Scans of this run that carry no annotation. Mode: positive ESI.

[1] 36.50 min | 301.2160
s, 40-100%: 133.043; 159.021; 173.162; 242.062; 254.986; 283.061
m, 10-40%: 69.038; 83.029; 94.981; 107.076; 109.042; 211.160; 227.174; 241.159

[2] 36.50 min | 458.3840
s, 40-100%: 127.165; 181.089; 203.104; 308.331
m, 10-40%: 57.002; 88.034; 88.950; 109.128; 121.140; 199.082
w, 0-10%: 71.028; 153.101; 270.198; 283.933

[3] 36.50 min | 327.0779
s, 40-100%: 221.155; 239.050
m, 10-40%: 57.008; 72.987; 224.799; 225.137
w, 0-10%: 70.954; 84.937; 90.991; 95.042; 227.135; 229.219; 232.947; 250.864

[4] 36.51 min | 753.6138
s, 40-100%: 184.109
m, 10-40%: 185.050; 186.034
w, 0-10%: 86.117; 570.563

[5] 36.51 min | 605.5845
s, 40-100%: 299.277; 346.363; 570.609; 605.582
w, 0-10%: 67.039; 69.079; 71.004; 80.984; 83.023; 95.116; 135.181; 264.213; 265.236; 272.273

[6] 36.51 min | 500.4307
s, 40-100%: 74.011
m, 10-40%: 203.112
w, 0-10%: 59.082; 185.174; 356.788; 429.372; 444.375; 465.535

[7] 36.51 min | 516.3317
s, 40-100%: 102.093
m, 10-40%: 85.050; 119.091; 327.218; 355.284; 516.330
w, 0-10%: 73.939; 90.103; 113.132; 127.124; 135.046; 404.091; 460.205; 481.391

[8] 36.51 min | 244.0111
s, 40-100%: 54.959; 83.080
m, 10-40%: 73.008; 160.067
w, 0-10%: 84.950; 112.047; 113.955; 129.953; 142.035; 184.004; 198.067; 215.850; 225.856; 226.220

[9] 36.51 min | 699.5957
s, 40-100%: 105.035; 220.998; 225.052; 239.082
m, 10-40%: 83.096; 148.991; 166.968; 222.071; 225.868; 240.196; 295.155; 299.053; 369.254; 370.130

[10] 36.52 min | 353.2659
s, 40-100%: 57.004; 59.016; 69.039; 81.052; 83.016; 94.949; 99.057; 111.094; 335.269
m, 10-40%: 71.065; 97.016; 100.035; 233.116; 265.005

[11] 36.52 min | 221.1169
s, 40-100%: 72.978; 73.966; 91.089; 92.103
m, 10-40%: 86.970; 88.072; 95.089; 138.165; 162.015; 180.127
w, 0-10%: 56.947; 75.048; 166.069; 194.058

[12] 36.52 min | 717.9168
s, 40-100%: 184.074; 386.754; 428.804; 470.818; 485.983; 512.830; 523.782; 580.866; 607.873
m, 10-40%: 356.667; 401.791; 443.800; 513.263; 565.913

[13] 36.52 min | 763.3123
s, 40-100%: 184.009
m, 10-40%: 185.047; 186.073; 286.228
w, 0-10%: 86.116; 87.062; 495.446; 524.177; 569.699; 578.541; 639.594; 746.530

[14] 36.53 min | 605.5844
s, 40-100%: 299.282; 300.254; 347.361; 571.627
m, 10-40%: 81.000; 95.066; 102.114; 266.301; 300.729
w, 0-10%: 83.014; 236.269; 347.767; 356.790; 522.641

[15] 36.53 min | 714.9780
s, 40-100%: 383.731; 425.820; 509.904; 513.853; 577.907
m, 10-40%: 355.986; 398.854; 440.798; 467.705; 468.097; 482.801; 541.941; 590.877; 604.945

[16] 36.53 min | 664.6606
s, 40-100%: 495.280; 496.278; 552.356; 608.458
m, 10-40%: 264.331; 278.240; 414.768; 440.235; 456.775; 498.837; 513.887; 540.887; 551.381; 622.877

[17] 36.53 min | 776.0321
s, 40-100%: 387.672; 402.727; 471.845; 512.957; 513.933; 545.834
m, 10-40%: 428.763; 443.736; 470.061; 478.079; 482.830; 517.832; 582.053; 582.402

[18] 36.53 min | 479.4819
s, 40-100%: 142.131; 372.122
m, 10-40%: 69.066; 71.092; 81.108; 88.073; 95.057; 111.063; 149.023; 167.141; 219.187; 225.062; 226.969; 298.029

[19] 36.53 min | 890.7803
s, 40-100%: 86.048; 578.528; 591.456; 592.553; 617.564; 618.442; 623.562; 747.423; 806.471
m, 10-40%: 146.934; 577.643; 578.940; 601.615; 806.879

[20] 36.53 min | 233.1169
s, 40-100%: 56.979; 58.984; 177.113; 191.028
m, 10-40%: 54.923; 95.051; 109.092; 119.128; 121.156; 148.915; 178.119; 187.071; 205.149; 215.156

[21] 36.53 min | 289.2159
s, 40-100%: 56.975; 84.990; 98.878; 109.135; 121.136; 149.026; 271.246
m, 10-40%: 71.065; 81.072; 95.066; 124.961; 215.018; 227.126; 228.924

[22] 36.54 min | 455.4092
s, 40-100%: 231.116
m, 10-40%: 80.975; 95.115; 123.159; 184.071; 185.188; 202.188; 203.137; 213.098; 355.774; 384.874; 385.800; 399.111; 437.300

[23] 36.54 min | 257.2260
s, 40-100%: 55.049; 56.962; 69.003; 95.104; 97.066; 108.070; 121.089; 183.026; 201.078
m, 10-40%: 71.044; 81.109; 111.076; 122.072; 123.120

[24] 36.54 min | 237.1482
s, 40-100%: 55.023; 56.927; 58.963; 82.977; 93.128; 105.054; 107.047; 135.108; 219.155; 220.102
m, 10-40%: 68.998; 123.063; 148.982; 162.926

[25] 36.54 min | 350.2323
s, 40-100%: 171.107; 294.197
m, 10-40%: 56.930; 70.971; 133.119; 143.145; 146.957; 148.029; 160.957; 205.995; 213.954; 234.026; 252.149; 332.349

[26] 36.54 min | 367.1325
s, 40-100%: 101.093; 197.016; 198.066
m, 10-40%: 56.995; 59.016; 74.078; 353.855
w, 0-10%: 80.916; 122.950; 142.064; 145.099; 157.180; 173.030; 325.302

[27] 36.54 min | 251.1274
s, 40-100%: 59.036
m, 10-40%: 56.945; 95.059; 98.965; 149.046; 233.180
w, 0-10%: 54.981; 105.065; 120.012; 123.116; 153.003; 177.160; 191.078; 195.104

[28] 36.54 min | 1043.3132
s, 40-100%: 384.797; 468.861; 511.069; 525.841; 552.986
m, 10-40%: 355.690; 356.776; 426.849; 427.226; 441.702; 483.901; 510.742; 524.826; 585.001

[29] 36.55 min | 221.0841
s, 40-100%: 148.966
m, 10-40%: 73.010; 91.000; 93.100
w, 0-10%: 56.926; 69.089; 75.066; 95.121; 109.085; 121.112; 139.027; 177.053; 208.804; 209.147

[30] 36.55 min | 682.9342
s, 40-100%: 354.977; 355.990; 359.019; 359.949; 429.161; 430.050; 439.468
m, 10-40%: 72.972; 221.153; 225.024; 467.356; 518.821; 552.958; 620.979

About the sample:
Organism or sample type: Homo sapiens
Acquired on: Orbitrap Eclipse
Preparation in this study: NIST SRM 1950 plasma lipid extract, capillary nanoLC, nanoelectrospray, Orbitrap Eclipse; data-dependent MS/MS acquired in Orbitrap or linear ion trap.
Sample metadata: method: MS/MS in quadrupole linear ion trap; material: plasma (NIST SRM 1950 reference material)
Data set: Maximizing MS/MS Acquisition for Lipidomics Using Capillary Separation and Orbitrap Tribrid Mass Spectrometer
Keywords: lipidomics, nanoLC, tribrid instrument
Accession: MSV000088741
